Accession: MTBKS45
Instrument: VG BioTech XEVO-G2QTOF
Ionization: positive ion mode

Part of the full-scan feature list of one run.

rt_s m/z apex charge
659 150.027 4.2e2 -
659 184.171 3.6e2 -
659 639.280 2.8e2 -
659 606.357 5.2e2 -
659 577.371 4.0e2 -
659 212.164 5.2e2 -
659 659.516 5.2e2 -
659 658.532 5.0e2 -
659 483.414 3.1e2 -
659 495.390 4.3e2 -
659 702.554 4.2e2 -
659 219.178 2.9e2 -
659 617.416 2.9e2 -
659 339.344 2.8e2 -
660 661.410 4.2e2 -
660 163.113 4.1e2 -
660 546.409 3.5e2 -
660 435.289 5.9e2 -
660 790.589 4.6e2 -
660 195.139 4.1e2 -
660 562.318 3.2e2 -
660 381.244 6.7e2 -
660 315.198 4.6e2 -
660 513.416 5.7e2 -
660 571.463 5.1e2 1
660 236.168 3.2e2 -
660 394.357 4.2e2 -
660 473.343 3.8e2 -
660 182.191 2.8e2 -
660 483.407 5.1e2 -
660 615.482 4.4e2 -
660 187.128 6.7e2 -
660 616.416 4.3e2 -
660 591.381 3.2e2 -
660 621.270 3.0e2 -
660 600.407 3.1e2 1
660 445.120 3.0e2 -
660 344.318 2.9e2 -
660 264.235 2.9e2 -
660 103.955 2.8e2 -
